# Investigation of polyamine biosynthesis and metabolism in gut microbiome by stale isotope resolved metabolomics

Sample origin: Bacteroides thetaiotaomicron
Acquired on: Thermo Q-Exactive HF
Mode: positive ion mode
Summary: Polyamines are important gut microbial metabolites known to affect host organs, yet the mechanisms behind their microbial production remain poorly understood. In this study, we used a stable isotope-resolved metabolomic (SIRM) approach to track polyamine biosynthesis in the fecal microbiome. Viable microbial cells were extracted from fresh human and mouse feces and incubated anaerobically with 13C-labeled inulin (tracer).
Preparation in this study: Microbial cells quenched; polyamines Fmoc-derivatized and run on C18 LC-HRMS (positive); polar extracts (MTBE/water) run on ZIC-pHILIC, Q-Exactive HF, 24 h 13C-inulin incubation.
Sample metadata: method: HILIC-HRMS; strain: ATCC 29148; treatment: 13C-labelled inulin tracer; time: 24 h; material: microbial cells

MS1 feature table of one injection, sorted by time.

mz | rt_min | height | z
118.175 | 6.97 | 6.6e5 | -
361.244 | 6.98 | 2.7e5 | -
357.249 | 6.98 | 2.6e5 | -
485.308 | 6.99 | 1.1e6 | -
304.150 | 6.99 | 8.5e5 | -
473.308 | 6.99 | 7.0e5 | 1
522.219 | 6.99 | 3.0e5 | -
118.093 | 7.00 | 1.0e6 | -
145.097 | 7.00 | 4.8e5 | -
117.998 | 7.00 | 4.7e5 | -
118.176 | 7.00 | 4.5e5 | -
249.647 | 7.00 | 2.5e5 | -
351.173 | 7.01 | 4.3e5 | -
117.943 | 7.02 | 3.6e5 | -
117.074 | 7.03 | 2.7e6 | -
118.082 | 7.04 | 1.7e6 | -
118.014 | 7.04 | 9.2e5 | -
84.081 | 7.04 | 5.8e5 | -
118.229 | 7.04 | 3.0e5 | -
200.176 | 7.04 | 3.0e5 | -
136.106 | 7.04 | 2.9e5 | -
118.082 | 7.06 | 1.8e6 | -
118.160 | 7.06 | 1.2e6 | -
130.602 | 7.07 | 4.9e5 | -
118.082 | 7.08 | 1.3e6 | -
243.659 | 7.08 | 3.5e5 | -
553.261 | 7.09 | 6.1e5 | -
250.153 | 7.09 | 4.1e5 | -
117.998 | 7.09 | 2.9e5 | -
630.324 | 7.09 | 2.8e5 | -
230.113 | 7.10 | 1.9e6 | 1
304.186 | 7.10 | 3.7e5 | -
467.420 | 7.10 | 2.6e5 | -
274.092 | 7.11 | 7.9e5 | 1
249.145 | 7.11 | 6.4e5 | -
344.181 | 7.11 | 5.4e5 | -
281.135 | 7.11 | 5.2e5 | -
285.155 | 7.11 | 3.9e5 | -
118.174 | 7.11 | 3.5e5 | -
269.135 | 7.12 | 1.4e6 | 1
488.234 | 7.13 | 5.0e5 | 1
116.143 | 7.13 | 2.5e5 | -
132.065 | 7.13 | 2.4e5 | -
121.087 | 7.14 | 2.2e6 | -
144.605 | 7.14 | 9.9e5 | -
116.157 | 7.14 | 3.3e5 | -
277.134 | 7.14 | 3.1e5 | -
385.073 | 7.15 | 2.8e5 | -
303.106 | 7.15 | 2.5e5 | -
428.261 | 7.15 | 1.2e6 | -
275.135 | 7.15 | 2.9e5 | -
411.246 | 7.16 | 2.4e5 | -
214.634 | 7.17 | 3.0e6 | 2
153.054 | 7.17 | 4.3e5 | -
120.084 | 7.17 | 3.5e5 | -
317.145 | 7.17 | 3.2e5 | -
145.061 | 7.17 | 3.0e5 | -
245.160 | 7.19 | 3.8e5 | -
182.092 | 7.20 | 6.9e5 | -
116.143 | 7.21 | 4.2e5 | -
332.192 | 7.21 | 4.0e5 | -
429.264 | 7.21 | 3.0e5 | -
245.149 | 7.21 | 2.8e5 | -
116.066 | 7.23 | 2.3e6 | -
144.138 | 7.23 | 3.3e5 | -
119.090 | 7.24 | 2.6e6 | -
198.089 | 7.24 | 1.2e6 | -
166.072 | 7.26 | 1.3e6 | -
181.097 | 7.26 | 1.2e6 | -
268.123 | 7.27 | 4.3e5 | -
337.160 | 7.27 | 3.4e5 | -
115.998 | 7.29 | 2.4e6 | -
116.001 | 7.30 | 2.0e6 | -
163.071 | 7.30 | 7.0e5 | -
117.068 | 7.31 | 1.7e6 | -
115.984 | 7.31 | 7.4e5 | -
310.167 | 7.31 | 3.7e5 | -
116.066 | 7.32 | 3.0e6 | -
127.123 | 7.32 | 1.0e6 | -
117.077 | 7.32 | 6.0e5 | -
469.714 | 7.32 | 4.8e5 | -
354.202 | 7.32 | 3.4e5 | -
270.629 | 7.33 | 3.6e5 | 2
410.695 | 7.33 | 2.7e5 | 2
116.157 | 7.34 | 8.8e5 | -
391.182 | 7.34 | 3.1e5 | -
118.077 | 7.36 | 6.5e5 | -
306.048 | 7.37 | 4.2e5 | -
190.127 | 7.37 | 3.6e5 | -
286.139 | 7.38 | 2.0e6 | -
120.084 | 7.38 | 7.8e5 | -
114.055 | 7.38 | 4.5e5 | -
229.093 | 7.38 | 3.1e5 | -
117.068 | 7.39 | 2.4e6 | -
309.665 | 7.39 | 9.3e5 | -
618.324 | 7.39 | 7.3e5 | -
309.147 | 7.39 | 2.9e5 | -
236.150 | 7.39 | 2.9e5 | -
304.871 | 7.41 | 3.5e5 | -
451.389 | 7.41 | 2.7e5 | -
116.157 | 7.43 | 9.5e5 | -
401.203 | 7.43 | 2.4e5 | -
583.327 | 7.43 | 2.3e5 | -
455.410 | 7.45 | 2.3e5 | -
136.076 | 7.46 | 2.0e6 | -
116.056 | 7.46 | 2.9e5 | -
116.086 | 7.46 | 2.6e5 | -
59.061 | 7.47 | 7.8e5 | -
120.084 | 7.47 | 7.4e5 | -
117.139 | 7.47 | 3.2e5 | -
619.327 | 7.47 | 2.6e5 | -
115.984 | 7.48 | 9.3e5 | -
116.158 | 7.48 | 9.1e5 | -
115.709 | 7.48 | 8.5e5 | -
116.433 | 7.48 | 7.8e5 | -
115.931 | 7.48 | 5.6e5 | -
182.071 | 7.48 | 2.9e5 | -
116.081 | 7.49 | 4.8e5 | -
116.079 | 7.50 | 1.3e6 | -
115.985 | 7.50 | 8.9e5 | -
291.666 | 7.50 | 3.8e5 | -
226.155 | 7.50 | 3.5e5 | -
217.082 | 7.50 | 3.1e5 | -
470.215 | 7.50 | 2.4e5 | -
116.066 | 7.51 | 3.1e6 | -
202.082 | 7.51 | 3.1e5 | -
131.162 | 7.52 | 4.6e5 | -
217.118 | 7.52 | 3.6e5 | -
140.034 | 7.52 | 2.7e5 | -
298.041 | 7.52 | 2.3e5 | -
116.077 | 7.53 | 1.2e6 | -
305.134 | 7.53 | 6.3e5 | -
116.076 | 7.54 | 2.3e6 | -
116.066 | 7.54 | 1.8e6 | -
245.124 | 7.54 | 1.2e6 | -
264.163 | 7.55 | 6.1e5 | -
528.313 | 7.56 | 7.4e5 | -
582.324 | 7.56 | 5.9e5 | -
327.158 | 7.56 | 5.4e5 | -
160.097 | 7.56 | 2.6e5 | -
157.097 | 7.56 | 2.4e5 | -
279.165 | 7.57 | 2.9e5 | -
188.121 | 7.57 | 2.8e5 | -
317.663 | 7.57 | 2.6e5 | -
182.091 | 7.58 | 7.6e5 | -
182.071 | 7.58 | 5.6e5 | -
182.221 | 7.58 | 3.6e5 | -
174.118 | 7.58 | 2.7e5 | -
556.319 | 7.59 | 5.6e5 | -
527.318 | 7.59 | 4.9e5 | -
264.660 | 7.59 | 4.1e5 | -
184.088 | 7.59 | 3.0e5 | -
249.090 | 7.59 | 2.5e5 | -
304.868 | 7.60 | 2.7e5 | -
279.101 | 7.60 | 2.3e5 | -
375.235 | 7.61 | 3.4e5 | -
278.663 | 7.62 | 1.7e6 | 2
134.060 | 7.62 | 4.9e5 | -
60.056 | 7.62 | 2.8e5 | -
418.266 | 7.62 | 2.6e5 | -
434.195 | 7.62 | 2.2e5 | 2
116.067 | 7.63 | 1.7e6 | -
147.044 | 7.63 | 6.7e5 | -
297.144 | 7.63 | 2.4e5 | -
206.102 | 7.64 | 6.8e5 | -
363.154 | 7.64 | 3.2e5 | -
135.068 | 7.64 | 2.6e5 | -
116.143 | 7.65 | 6.3e5 | -
116.158 | 7.65 | 3.4e5 | -
95.050 | 7.65 | 3.1e5 | -
162.104 | 7.65 | 2.4e5 | -
123.044 | 7.66 | 1.4e6 | -
143.081 | 7.66 | 8.6e5 | -
182.072 | 7.66 | 7.0e5 | -
119.049 | 7.66 | 6.7e5 | -
219.134 | 7.66 | 4.8e5 | -
115.985 | 7.66 | 3.9e5 | -
91.055 | 7.66 | 3.6e5 | -
520.418 | 7.66 | 3.4e5 | -
181.940 | 7.66 | 2.9e5 | -
284.099 | 7.67 | 1.7e6 | 1
194.045 | 7.67 | 1.0e6 | -
182.073 | 7.67 | 7.8e5 | -
184.085 | 7.67 | 4.4e5 | -
385.219 | 7.67 | 3.3e5 | -
247.658 | 7.67 | 3.2e5 | -
183.078 | 7.68 | 2.3e5 | -
166.057 | 7.69 | 6.6e5 | -
201.087 | 7.69 | 2.8e5 | -
159.089 | 7.69 | 2.6e5 | -
279.666 | 7.70 | 2.2e5 | -
121.087 | 7.72 | 1.3e6 | -
116.067 | 7.72 | 5.9e5 | -
173.116 | 7.72 | 3.7e5 | -
501.910 | 7.72 | 2.9e5 | -
339.139 | 7.72 | 2.6e5 | -
294.181 | 7.73 | 2.1e6 | -
261.200 | 7.73 | 1.5e6 | -
307.657 | 7.73 | 1.1e6 | 2
519.415 | 7.73 | 7.2e5 | -
